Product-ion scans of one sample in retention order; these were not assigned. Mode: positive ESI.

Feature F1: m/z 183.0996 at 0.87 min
Mass, INTENSITY
183.101, 100
159.969, 20
165.090, 14
123.080, 12
125.057, 11
141.959, 11
167.105, 9
136.075, 7
112.038, 6
98.971, 6
97.973, 6
121.063, 6
135.042, 6
167.065, 6
93.066, 6
97.061, 5
177.994, 5
137.096, 5

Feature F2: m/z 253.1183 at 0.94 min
Mass, INTENSITY
253.115, 100
166.092, 24
235.102, 23
101.061, 19
120.080, 19
109.106, 16
112.091, 15
200.900, 14
137.111, 13
159.103, 13
95.082, 12
190.104, 12
160.084, 12
167.166, 12
135.113, 11
193.113, 11
199.075, 11
139.053, 11

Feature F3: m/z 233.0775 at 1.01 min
Mass, INTENSITY
233.079, 100
217.109, 17
137.095, 9
199.092, 8
217.138, 7
145.086, 6
215.151, 6
99.043, 5
123.048, 5
197.119, 5
157.083, 4
210.048, 4
218.110, 4
127.112, 4
134.107, 4
95.048, 4
187.038, 3
215.198, 3

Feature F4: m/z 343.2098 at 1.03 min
Mass, INTENSITY
183.099, 100
163.075, 23
184.105, 15
105.033, 9
164.079, 8
181.086, 5
341.273, 4
184.148, 4
167.106, 4
169.193, 4
175.076, 4
163.098, 4
230.120, 3
309.037, 3
185.115, 3
309.201, 3
161.041, 3
213.987, 3

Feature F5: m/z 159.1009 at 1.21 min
Mass, INTENSITY
141.090, 100
159.100, 75
114.091, 31
97.972, 25
141.960, 22
131.974, 21
154.965, 19
142.094, 18
97.062, 16
141.051, 15
125.091, 11
100.072, 8

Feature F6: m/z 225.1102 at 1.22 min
Mass, INTENSITY
225.111, 100
149.100, 14
208.139, 13
213.047, 11
207.154, 10
215.056, 10
131.091, 9
85.103, 9
126.102, 8
153.090, 8
99.079, 7
127.108, 7
114.092, 7
154.047, 7
181.074, 7
209.134, 7
121.081, 6
207.068, 6

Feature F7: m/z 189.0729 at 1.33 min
Mass, INTENSITY
146.059, 100
189.072, 26
144.078, 19
147.063, 13
118.065, 11
170.056, 10
155.105, 5
173.079, 5
143.068, 5
171.061, 4
103.051, 4
127.076, 3
160.079, 3
171.103, 3
170.965, 3

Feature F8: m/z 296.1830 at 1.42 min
Mass, INTENSITY
183.099, 100
184.101, 13
114.092, 13
121.037, 5
85.043, 4
231.078, 4

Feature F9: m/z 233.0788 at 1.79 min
Mass, INTENSITY
233.078, 100
217.115, 13
215.125, 12
182.039, 9
112.096, 9
215.091, 9
186.157, 8
199.093, 7
231.113, 7
132.070, 7
213.063, 7
185.077, 7
217.145, 7
95.044, 6
117.051, 6
97.068, 6
197.077, 6
217.083, 6

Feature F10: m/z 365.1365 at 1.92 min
Mass, INTENSITY
365.132, 100
349.257, 30
175.135, 20
99.076, 19
345.087, 14
117.094, 14
183.101, 14
251.106, 12
101.061, 10
193.074, 10
345.178, 10
357.122, 9
181.087, 9
121.038, 9
269.125, 9
180.082, 8
185.995, 8
233.175, 8

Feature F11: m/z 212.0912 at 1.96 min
Mass, INTENSITY
212.088, 100
149.059, 80
195.122, 39
195.100, 29
136.078, 24
193.080, 24
166.084, 23
165.090, 19
113.021, 18
183.130, 18
139.026, 18
167.082, 17
120.083, 17
105.032, 16
125.052, 15
153.090, 15
97.063, 15
137.093, 15

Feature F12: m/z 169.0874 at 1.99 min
Mass, INTENSITY
169.084, 100
141.055, 67
151.076, 57
123.079, 55
118.936, 48
109.026, 46
152.075, 43
107.083, 35
127.077, 33
94.072, 31
150.990, 31
152.019, 30
111.080, 30
110.029, 29
113.077, 27
125.058, 26
111.049, 23
109.067, 21

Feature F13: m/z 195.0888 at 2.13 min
Mass, INTENSITY
195.088, 100
138.066, 13
179.105, 2
117.081, 2
158.947, 2
135.042, 2
133.085, 2
153.085, 2
111.040, 2
75.041, 2
177.087, 2
181.083, 2
160.029, 1
159.101, 1
181.055, 1
123.112, 1
135.081, 1
174.029, 1

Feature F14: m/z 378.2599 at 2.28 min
Mass, INTENSITY
318.227, 100
199.132, 72
319.234, 15
200.135, 13
181.046, 8
281.081, 5
374.936, 4
303.087, 4
361.114, 4
282.088, 3
115.041, 3
130.108, 3
123.079, 3
291.190, 3

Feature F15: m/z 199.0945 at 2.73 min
Mass, INTENSITY
199.096, 100
125.095, 9
181.119, 9
93.071, 8
181.088, 6
99.004, 6
99.049, 5
183.150, 5
173.077, 4
125.058, 4
155.069, 4
140.042, 4
165.093, 4
123.116, 4
174.045, 2

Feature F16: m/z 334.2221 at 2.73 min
Mass, INTENSITY
215.128, 100
149.059, 93
334.222, 81
150.064, 44
199.132, 33
217.147, 23
167.079, 17
332.219, 13
105.034, 12
247.173, 9
176.112, 9
201.120, 9
93.073, 8
303.111, 8
143.120, 8
202.119, 7
283.193, 7
281.148, 7

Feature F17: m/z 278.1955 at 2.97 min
Mass, INTENSITY
243.157, 100
211.076, 58
261.129, 40
237.028, 40
125.099, 38
190.090, 25
181.050, 25
255.032, 24
174.999, 21
207.141, 21
131.051, 21
121.101, 20
182.052, 20
244.168, 20
259.039, 19
192.088, 18
219.020, 17
237.084, 17

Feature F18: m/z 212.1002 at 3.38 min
Mass, INTENSITY
149.060, 100
105.033, 30
150.063, 11
106.036, 3

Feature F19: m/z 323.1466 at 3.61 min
Mass, INTENSITY
323.146, 100
321.166, 17
307.189, 11
289.180, 8
209.114, 8
99.042, 7
291.095, 6
187.037, 6
231.142, 6
137.098, 5
304.190, 5
163.066, 5
157.100, 5
306.187, 5
123.079, 5
303.170, 4
157.122, 4
181.049, 4

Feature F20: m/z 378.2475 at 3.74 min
Mass, INTENSITY
343.213, 100
257.172, 37
344.215, 23
361.192, 22
376.272, 20
107.049, 19
125.094, 18
197.132, 17
341.200, 16
181.049, 15
207.063, 15
221.122, 15
323.197, 15
209.116, 15
258.178, 15
211.134, 14
361.162, 14
243.166, 13

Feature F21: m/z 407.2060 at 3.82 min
Mass, INTENSITY
407.204, 100
251.126, 25
405.226, 11
233.118, 9
389.205, 8
252.129, 8
233.077, 7
265.143, 7
405.191, 7
371.200, 5
188.112, 4
111.079, 4
183.102, 4
207.100, 4
247.168, 4
391.244, 3
153.094, 3
181.047, 3

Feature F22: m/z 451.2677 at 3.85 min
Mass, INTENSITY
451.268, 100
449.255, 25
435.269, 11
449.217, 9
335.179, 8
433.259, 6
435.218, 4
417.201, 4
393.213, 3
165.087, 3
227.125, 3
283.147, 3
335.148, 3
414.216, 3
189.091, 3
209.156, 3
413.217, 3
333.206, 3

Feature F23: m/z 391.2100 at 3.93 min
Mass, INTENSITY
391.208, 100
389.191, 39
389.251, 34
227.165, 28
95.085, 13
189.112, 12
113.060, 10
181.115, 9
185.084, 9
333.160, 9
155.104, 8
287.160, 7
163.078, 7
245.135, 7
371.147, 7
370.105, 7
171.112, 6
153.092, 6

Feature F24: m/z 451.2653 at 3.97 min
Mass, INTENSITY
451.266, 100
449.252, 31
251.164, 8
251.124, 5
433.257, 5
434.260, 4
309.169, 4
335.179, 4
435.227, 4
393.226, 4
431.232, 4
335.225, 4
227.129, 3
155.076, 3
235.130, 3
417.251, 3
435.273, 3
415.250, 3

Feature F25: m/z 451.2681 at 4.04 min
Mass, INTENSITY
451.264, 100
449.251, 47
431.231, 8
433.265, 7
249.150, 7
335.187, 6
231.127, 6
393.226, 6
245.135, 5
399.242, 5
432.236, 4
177.088, 4
251.120, 4
414.244, 4
394.221, 4
153.089, 4
415.227, 4
351.202, 3

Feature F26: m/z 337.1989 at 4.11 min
Mass, INTENSITY
337.197, 100
335.221, 10
335.182, 8
167.072, 6
319.192, 5
109.063, 3
299.205, 3
158.121, 3
307.095, 2
123.069, 2
143.146, 2
277.091, 2
317.214, 2
321.176, 2
321.208, 2
257.250, 2
123.040, 2
320.150, 2

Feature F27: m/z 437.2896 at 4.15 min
Mass, INTENSITY
437.288, 100
435.271, 49
420.280, 6
417.253, 5
173.121, 4
419.270, 4
377.238, 3
155.067, 3
421.250, 3
209.085, 3
167.106, 2
125.097, 2
183.163, 2
261.133, 2
320.176, 2
153.093, 2
183.098, 2
203.082, 2

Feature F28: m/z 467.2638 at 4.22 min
Mass, INTENSITY
467.267, 100
465.284, 52
251.125, 51
465.251, 43
309.167, 17
227.133, 16
245.140, 16
432.259, 14
431.259, 13
449.265, 12
465.204, 11
246.139, 9
407.246, 9
249.146, 8
450.269, 8
209.106, 8
167.066, 7
215.019, 7

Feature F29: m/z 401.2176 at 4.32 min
Mass, INTENSITY
401.219, 100
125.095, 40
385.252, 38
153.088, 36
157.085, 34
189.114, 28
270.244, 28
365.228, 25
214.117, 23
381.192, 23
139.116, 22
173.117, 21
347.242, 21
229.144, 21
383.201, 21
119.087, 20
209.151, 20
387.220, 19

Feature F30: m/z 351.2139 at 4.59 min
Mass, INTENSITY
351.213, 100
349.199, 14
305.215, 7
223.129, 4
291.151, 4
137.063, 4
275.201, 4
175.150, 4
179.075, 4
291.185, 4
208.140, 4
317.203, 4
253.108, 3
173.160, 3
205.054, 3
113.089, 3
251.081, 3
287.165, 3

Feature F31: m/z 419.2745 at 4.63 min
Mass, INTENSITY
419.274, 100
401.250, 73
385.221, 44
227.126, 41
259.153, 38
417.229, 37
314.270, 32
402.263, 25
203.127, 24
315.271, 21
385.265, 21
213.114, 20
241.138, 20
195.140, 19
245.135, 19
365.193, 18
107.084, 17
217.147, 17

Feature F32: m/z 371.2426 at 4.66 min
Mass, INTENSITY
371.242, 100
229.141, 11
353.232, 10
199.131, 9
211.132, 9
369.219, 8
125.096, 7
165.129, 7
319.222, 7
317.221, 6
195.099, 6
153.089, 6
174.117, 6
173.114, 6
167.109, 6
179.107, 6
127.111, 6
229.171, 5

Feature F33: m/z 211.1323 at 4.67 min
Mass, INTENSITY
149.060, 100
193.126, 29
175.109, 20
95.049, 20
133.104, 16
179.026, 16
150.065, 16
184.096, 15
122.067, 15
184.186, 14
95.082, 14
149.097, 13
154.095, 13
80.950, 13
151.062, 13
99.044, 12
195.060, 12
135.113, 12

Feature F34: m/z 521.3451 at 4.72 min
Mass, INTENSITY
521.343, 100
519.317, 49
518.285, 7
503.329, 6
335.182, 5
215.147, 4
309.172, 4
484.303, 4
295.112, 4
503.272, 4
505.289, 4
127.113, 4
249.124, 4
433.256, 4
295.165, 4
235.164, 4
161.094, 4
249.152, 4

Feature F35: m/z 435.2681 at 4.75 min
Mass, INTENSITY
435.271, 100
433.255, 20
227.127, 11
399.238, 11
229.144, 10
245.133, 10
189.115, 6
400.242, 5
109.102, 4
335.180, 3
319.190, 3
433.213, 2
433.308, 2
123.043, 2
199.099, 2
181.126, 2
171.099, 2
125.096, 2

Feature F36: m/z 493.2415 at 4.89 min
Mass, INTENSITY
493.243, 100
249.109, 20
491.296, 15
305.140, 10
250.110, 5
491.231, 4
475.306, 4
309.166, 4
141.088, 4
95.087, 3
153.090, 3
227.126, 3
416.728, 3
477.316, 3
209.149, 3
125.093, 3
189.112, 3
199.116, 3

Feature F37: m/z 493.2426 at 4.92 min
Mass, INTENSITY
493.242, 100
491.298, 28
249.111, 26
491.257, 11
305.140, 10
155.106, 8
133.098, 6
457.282, 6
213.110, 5
151.116, 5
219.146, 5
125.091, 5
315.204, 5
456.266, 5
473.256, 5
284.195, 5
223.131, 5
379.196, 5

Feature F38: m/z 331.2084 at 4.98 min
Mass, INTENSITY
331.205, 100
149.059, 92
189.114, 15
105.034, 12
295.227, 12
277.218, 10
167.067, 9
329.199, 8
150.061, 8
95.047, 7
313.205, 7
139.112, 6
279.206, 6
181.055, 6
203.128, 5
304.046, 5
313.232, 5
149.106, 5

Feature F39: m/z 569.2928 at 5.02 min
Mass, INTENSITY
569.292, 100
567.318, 29
566.370, 19
567.360, 18
381.182, 9
227.163, 6
409.220, 6
151.076, 6
191.106, 6
189.125, 5
219.101, 5
123.043, 5
437.217, 5
125.096, 5
431.253, 5
351.213, 5
232.134, 4
415.225, 4

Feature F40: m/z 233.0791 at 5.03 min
Mass, INTENSITY
233.079, 100
135.117, 11
199.138, 9
147.117, 9
93.068, 8
169.087, 8
99.078, 8
176.155, 8
108.085, 7
197.203, 7
159.087, 7
215.018, 7
174.076, 6
139.074, 6
154.118, 6
197.121, 6
170.048, 5
95.085, 4

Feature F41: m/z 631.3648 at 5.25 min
Mass, INTENSITY
227.128, 100
427.231, 53
445.243, 49
595.344, 45
577.325, 40
415.226, 39
425.256, 36
125.095, 36
631.356, 35
245.139, 32
407.236, 25
569.331, 24
173.096, 23
171.104, 23
577.366, 23
615.339, 23
613.346, 22
629.401, 22

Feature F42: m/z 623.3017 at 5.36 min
Mass, INTENSITY
623.303, 100
621.397, 11
435.201, 10
621.330, 10
437.212, 7
620.371, 6
209.077, 5
414.219, 4
437.246, 3
607.344, 3
189.108, 3
337.233, 3
415.218, 3
605.382, 3
432.220, 2
283.136, 2
605.344, 2
438.224, 2

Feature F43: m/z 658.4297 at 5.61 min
Mass, INTENSITY
344.316, 100
308.295, 54
227.129, 24
345.319, 19
309.299, 15
415.231, 15
326.306, 14
469.242, 14
278.284, 11
639.337, 9
339.109, 8
171.099, 8
397.225, 8
189.114, 8
416.236, 7
470.242, 6
621.333, 6
337.105, 5

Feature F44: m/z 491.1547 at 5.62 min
Mass, INTENSITY
334.099, 100
475.109, 20
489.280, 16
215.022, 15
335.103, 14
489.317, 13
105.033, 12
179.003, 11
149.060, 10
337.109, 9
385.226, 8
389.100, 8
95.089, 8
371.080, 7
249.044, 7
488.341, 6
407.243, 5
325.153, 5

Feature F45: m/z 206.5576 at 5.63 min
Mass, INTENSITY
105.034, 100
197.008, 18
115.072, 16
204.052, 14
184.179, 11
147.078, 11
180.167, 10
107.086, 10
161.992, 9
149.095, 9
179.145, 7
201.003, 7
165.117, 5

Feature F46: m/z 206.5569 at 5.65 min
Mass, INTENSITY
105.035, 100
197.012, 97
195.049, 24
106.036, 22
145.105, 19
161.111, 17
179.001, 14
163.111, 13
121.105, 12
149.097, 9

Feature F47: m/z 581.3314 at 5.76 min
Mass, INTENSITY
581.329, 100
579.349, 32
267.152, 10
409.220, 8
421.219, 8
393.223, 6
227.131, 5
337.104, 5
249.150, 5
245.141, 4
149.129, 3
125.095, 3
563.325, 3
189.115, 3
211.098, 3
265.141, 3
399.236, 3
578.334, 3

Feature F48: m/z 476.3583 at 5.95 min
Mass, INTENSITY
476.357, 100
243.155, 49
237.119, 43
218.140, 39
199.132, 31
215.127, 30
227.163, 27
318.224, 16
474.350, 16
101.085, 14
321.221, 13
212.161, 13
441.311, 13
130.086, 11
228.167, 10
363.252, 10
346.261, 10
473.361, 10

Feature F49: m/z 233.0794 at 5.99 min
Mass, INTENSITY
233.078, 100
155.082, 10
171.155, 10
201.018, 9
101.059, 8
203.128, 8
99.043, 8
215.134, 7
165.009, 3
87.044, 3

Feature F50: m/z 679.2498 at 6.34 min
Mass, INTENSITY
365.136, 100
337.104, 24
366.142, 18
335.225, 6
339.155, 5
677.395, 4
338.112, 4

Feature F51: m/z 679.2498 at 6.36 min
Mass, INTENSITY
365.136, 100
337.104, 32
366.140, 17
338.108, 6
335.221, 4
677.421, 4
367.142, 4

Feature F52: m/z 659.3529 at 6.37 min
Mass, INTENSITY
365.135, 100
366.138, 19
561.395, 16
317.207, 8
562.404, 5
657.439, 4
163.074, 3

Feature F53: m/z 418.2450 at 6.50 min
Mass, INTENSITY
297.279, 100
416.374, 52
298.280, 31
271.086, 30
416.303, 27
159.034, 17
169.012, 17
401.220, 16
141.017, 15
187.025, 15
139.076, 14
197.134, 12
243.093, 12
215.016, 11
188.028, 9
184.144, 9
299.152, 8
418.250, 8

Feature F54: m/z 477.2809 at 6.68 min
Mass, INTENSITY
477.282, 100
399.306, 11
475.305, 4
391.169, 3
400.310, 2
419.273, 2
459.308, 2
133.085, 2
303.196, 2
377.320, 1
390.980, 1
420.279, 1
123.113, 1
341.164, 1
249.070, 1
292.131, 1
217.076, 1
267.160, 1

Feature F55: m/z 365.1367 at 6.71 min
Mass, INTENSITY
365.134, 100
363.249, 37
349.253, 10
363.174, 8
215.057, 6
115.080, 6
99.044, 5
355.219, 5
219.101, 5
201.163, 5
151.073, 5
187.114, 5
85.097, 4
283.261, 4
254.257, 4
99.080, 4
247.090, 4
157.120, 4

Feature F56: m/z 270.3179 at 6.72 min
Mass, INTENSITY
270.317, 100
183.175, 7
191.187, 6
227.163, 6
253.217, 6
105.070, 5
251.155, 5
254.258, 5
171.068, 5
211.206, 5
225.223, 5
215.167, 5
235.213, 5
253.199, 5
252.969, 5
226.231, 5
251.129, 4
198.129, 4

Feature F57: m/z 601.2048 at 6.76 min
Mass, INTENSITY
601.203, 100
381.096, 18
233.077, 12
479.164, 6
382.098, 4
133.084, 3
598.453, 3
480.160, 3
599.360, 2
123.083, 2
125.095, 2
583.434, 2
221.117, 2
89.057, 1
234.085, 1
599.446, 1
555.405, 1
283.149, 1

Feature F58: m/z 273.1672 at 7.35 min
Mass, INTENSITY
273.168, 100
256.266, 20
255.231, 12
101.063, 11
271.151, 9
256.223, 7
134.102, 5
97.063, 5
197.079, 5
195.178, 5
203.152, 5
99.042, 5
237.218, 5
113.055, 4
221.118, 4
256.166, 4
155.182, 3
171.138, 3

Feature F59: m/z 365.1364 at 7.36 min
Mass, INTENSITY
365.136, 100
347.313, 13
157.122, 11
363.244, 9
349.265, 8
99.079, 8
363.289, 7
177.129, 6
363.185, 5
110.113, 4
121.104, 4
247.218, 4
111.079, 4
117.087, 4
317.226, 4
363.136, 4
135.116, 4
99.111, 4

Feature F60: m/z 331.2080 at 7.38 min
Mass, INTENSITY
331.208, 100
149.059, 48
239.243, 11
105.034, 9
121.100, 5
313.264, 5
315.124, 3
329.190, 3
151.147, 3
99.083, 3
329.220, 3
284.277, 3
109.098, 2
147.085, 2
151.095, 2
145.106, 2
167.140, 2
314.267, 2

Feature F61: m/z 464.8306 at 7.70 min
Mass, INTENSITY
463.309, 100
449.382, 74
133.085, 68
177.112, 53
351.202, 50
85.100, 36
456.318, 30
254.146, 25
450.378, 23
117.090, 22
193.116, 21
456.818, 20
459.279, 20
123.114, 19
107.969, 19
350.228, 19
351.697, 17
333.307, 16

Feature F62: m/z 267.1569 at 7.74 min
Mass, INTENSITY
267.157, 100
249.179, 13
209.118, 9
186.134, 8
152.007, 8
125.096, 7
167.103, 6
221.156, 6
119.096, 6
265.143, 5
135.079, 4
166.052, 4
191.096, 2

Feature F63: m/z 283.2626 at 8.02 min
Mass, INTENSITY
265.252, 100
247.238, 76
283.259, 64
281.135, 59
153.127, 54
179.186, 47
205.124, 45
149.138, 42
97.061, 40
167.135, 39
170.162, 39
209.117, 38
95.081, 36
139.108, 35
195.174, 35
171.138, 33
125.060, 32
116.110, 31

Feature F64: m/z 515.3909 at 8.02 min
Mass, INTENSITY
515.390, 100
313.272, 29
483.367, 15
227.128, 15
481.352, 13
189.108, 9
245.137, 8
243.124, 8
513.352, 7
133.085, 6
213.107, 6
123.077, 4
482.403, 3
484.375, 3
399.272, 3
495.366, 3
513.312, 3
482.358, 3

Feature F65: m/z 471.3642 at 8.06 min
Mass, INTENSITY
471.366, 100
469.370, 12
217.145, 6
409.348, 5
455.370, 4
95.085, 4
469.408, 3
239.239, 3
327.298, 3
313.269, 3
469.291, 2
165.094, 2
278.217, 2
97.065, 2
127.109, 2
171.129, 2
200.940, 2
133.098, 2

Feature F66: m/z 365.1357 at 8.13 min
Mass, INTENSITY
365.136, 100
363.178, 5
157.120, 5
265.156, 4
85.117, 4
118.055, 4
322.313, 3
215.168, 3
324.181, 3
317.166, 3
344.925, 3
349.267, 3
117.091, 3
117.053, 3
137.144, 3
177.089, 2
308.224, 2
287.122, 2

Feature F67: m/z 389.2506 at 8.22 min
Mass, INTENSITY
389.250, 100
387.235, 10
218.129, 6
387.200, 5
387.436, 5
155.106, 5
207.214, 4
174.130, 4
255.113, 3
371.231, 3
385.342, 3
355.283, 3
307.142, 3
254.109, 3
216.927, 3
328.011, 2
353.681, 2
348.246, 2

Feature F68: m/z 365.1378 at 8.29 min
Mass, INTENSITY
365.135, 100
349.258, 11
363.291, 6
363.214, 6
90.977, 5
219.210, 5
125.133, 5
233.119, 5
100.119, 5
167.052, 5
345.288, 4
245.231, 4
158.971, 4
350.268, 4
97.098, 4
323.046, 4
261.243, 4
305.134, 3

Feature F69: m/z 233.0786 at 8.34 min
Mass, INTENSITY
233.079, 100
95.087, 15
97.100, 15
199.133, 12
193.970, 12
215.087, 11
216.129, 9
213.925, 8
150.072, 6

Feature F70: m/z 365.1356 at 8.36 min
Mass, INTENSITY
365.138, 100
349.258, 11
157.122, 7
117.088, 7
339.099, 6
227.963, 6
163.071, 5
107.967, 5
350.255, 5
323.116, 5
199.001, 5
123.118, 5
173.131, 5
145.102, 4
280.798, 4
252.883, 4
111.040, 4
263.033, 4

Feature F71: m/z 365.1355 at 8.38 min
Mass, INTENSITY
365.136, 100
349.266, 10
226.950, 10
137.062, 8
246.000, 7
157.122, 7
107.965, 7
252.889, 6
89.063, 6
243.112, 5
302.059, 5
90.063, 5
233.169, 5
251.126, 5
127.113, 5
157.142, 4
136.050, 4
176.104, 4

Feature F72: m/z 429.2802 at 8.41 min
Mass, INTENSITY
429.285, 100
427.357, 7
184.098, 4
387.244, 4
226.949, 4
249.276, 3
325.320, 3
418.661, 3
414.358, 3
411.352, 3
227.958, 3
242.281, 3
310.279, 3
409.411, 3
324.331, 3
241.161, 3
97.065, 3
427.428, 3

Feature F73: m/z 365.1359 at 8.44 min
Mass, INTENSITY
365.135, 100
349.262, 15
157.120, 12
350.264, 9
227.178, 6
233.107, 6
299.120, 5
95.084, 5
269.251, 5
295.124, 5
347.310, 5
296.987, 5
177.012, 5
296.876, 4
329.213, 4
235.098, 4
298.970, 4
233.178, 3

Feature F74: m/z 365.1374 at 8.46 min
Mass, INTENSITY
365.137, 100
349.260, 10
157.124, 7
228.924, 5
241.151, 5
363.153, 5
363.192, 4
239.130, 4
226.950, 3
307.187, 3
195.063, 3
262.213, 3
248.125, 3
363.114, 3
296.867, 3
310.175, 3
158.126, 3
363.308, 3

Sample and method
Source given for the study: Homo sapiens
Acquired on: maXis
Study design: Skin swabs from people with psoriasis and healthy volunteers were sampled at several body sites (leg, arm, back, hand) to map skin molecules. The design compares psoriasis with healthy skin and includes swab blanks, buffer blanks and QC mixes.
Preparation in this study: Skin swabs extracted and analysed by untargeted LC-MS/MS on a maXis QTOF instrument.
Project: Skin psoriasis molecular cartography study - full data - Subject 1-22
